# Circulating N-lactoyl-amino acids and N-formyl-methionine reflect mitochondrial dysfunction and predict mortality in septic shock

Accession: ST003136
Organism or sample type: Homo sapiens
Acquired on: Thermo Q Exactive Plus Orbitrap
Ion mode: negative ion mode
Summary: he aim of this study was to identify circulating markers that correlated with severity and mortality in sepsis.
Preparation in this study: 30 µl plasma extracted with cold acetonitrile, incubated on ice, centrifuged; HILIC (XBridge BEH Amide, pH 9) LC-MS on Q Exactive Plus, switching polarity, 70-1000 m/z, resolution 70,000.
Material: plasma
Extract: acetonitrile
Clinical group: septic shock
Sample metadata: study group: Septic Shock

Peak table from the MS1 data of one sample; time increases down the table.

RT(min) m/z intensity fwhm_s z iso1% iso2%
8.17 159.114 8.5e5 8 1 8 -
8.17 146.095 1.2e5 12 - - -
8.17 197.055 1.2e5 99 - - -
8.17 118.051 7.6e4 24 - - -
8.17 423.195 5.4e4 11 - - -
8.17 195.059 5.1e4 18 - - -
8.17 175.072 4.8e4 39 - - -
8.19 319.063 7.5e5 15 1 9 6
8.19 185.091 1.3e5 16 - - -
8.19 313.089 1.1e5 13 - - -
8.19 313.186 1.1e5 15 - - -
8.19 131.046 7.7e4 27 - - -
8.19 155.046 7.2e4 39 - - -
8.19 155.066 5.1e4 22 - - -
8.21 94.981 6.4e5 60 - - -
8.21 227.101 1.6e5 26 1 12 -
8.21 247.166 1.2e5 11 - - -
8.21 331.100 6.7e4 12 - - -
8.21 267.094 6.2e4 20 - - -
8.21 186.077 5.2e4 31 - - -
8.23 299.170 6.6e4 23 - - -
8.23 347.060 6.5e4 23 - - -
8.23 251.042 6.0e4 41 - - -
8.25 182.032 4.2e5 110 1 7 -
8.25 265.057 2.2e5 22 - - -
8.29 72.993 9.4e4 496 - - -
8.29 385.017 4.9e4 20 - - -
8.31 167.021 1.0e6 5 - - -
8.40 103.040 9.8e5 380 - - -
8.42 91.030 2.0e5 5 - - -
8.46 176.936 8.0e4 322 - - -
8.48 216.928 2.2e5 275 - - -
8.48 204.971 9.4e4 183 - - -
8.50 336.888 5.7e4 50 - - -
8.54 91.030 2.2e5 11 - - -
8.56 198.918 6.9e4 262 - - -
8.58 165.019 6.6e4 352 - - -
8.60 173.130 6.6e4 11 - - -
8.60 314.906 6.5e4 258 - - -
8.60 286.912 5.1e4 39 - - -
8.63 78.959 7.7e5 6 - - -
8.69 262.955 7.9e4 225 - - -
8.73 112.040 3.0e5 35 - - -
8.73 191.013 9.5e4 68 - - -
8.79 78.959 7.7e5 83 - - -
8.79 191.011 1.1e5 74 - - -
8.90 111.009 8.7e5 15 - - -
8.90 248.024 1.2e5 85 - - -
8.92 88.988 5.0e5 38 - - -
8.92 112.040 3.5e5 105 - - -
8.92 191.029 1.0e5 111 - - -
8.92 191.027 9.0e4 75 - - -
8.94 122.025 1.1e5 116 - - -
8.96 465.991 5.9e4 76 - - -
8.98 133.014 3.1e5 5 - - -
8.98 485.936 1.0e5 77 1 21 -
8.98 377.002 7.5e4 82 - - -
9.00 88.988 5.3e5 5 - - -
9.04 343.987 4.4e5 20 - - -
9.04 343.974 1.5e5 62 - - -
9.04 710.979 6.9e4 37 - - -
9.09 344.013 1.1e5 31 - - -
9.09 299.025 9.2e4 77 - - -
9.09 688.997 7.8e4 45 - - -
9.11 88.988 5.6e5 25 - - -
9.11 136.033 4.0e5 148 - - -
9.11 133.014 3.2e5 14 - - -
9.11 344.017 1.5e5 63 - - -
9.11 300.005 7.3e4 56 - - -
9.11 344.024 6.3e4 56 - - -
9.19 190.036 4.1e5 85 1 8 -
9.19 292.087 3.9e5 64 1 17 -
9.19 313.004 7.8e4 76 - - -
9.21 101.025 3.1e5 328 - - -
9.21 91.030 2.3e5 14 - - -
9.21 372.971 5.2e4 58 - - -
9.23 190.018 1.7e5 121 - - -
9.25 425.998 2.5e5 63 - - -
9.25 343.004 1.6e5 57 - - -
9.25 461.965 1.0e5 71 - - -
9.25 508.001 8.3e4 64 1 22 -
9.25 293.998 5.3e4 49 - - -
9.27 463.954 2.5e5 80 - - -
9.27 273.891 8.1e4 81 - - -
9.27 583.913 7.3e4 77 - - -
9.27 561.931 7.0e4 77 - - -
9.27 204.034 6.3e4 78 - - -
9.30 96.960 2.8e5 138 - - -
9.30 116.983 8.3e4 110 - - -
9.32 133.014 3.2e5 206 - - -
9.32 294.994 1.8e5 67 - - -
9.32 543.968 5.4e4 67 - - -
9.34 567.939 5.1e4 77 - - -
9.36 91.030 2.1e5 9 - - -
9.36 395.013 6.0e4 75 - - -
9.36 118.999 5.4e4 113 - - -
9.42 200.986 2.2e5 130 - - -
9.51 88.988 5.1e5 46 - - -
9.53 167.021 4.6e5 8 1 8 -
9.70 74.025 7.1e4 287 - - -
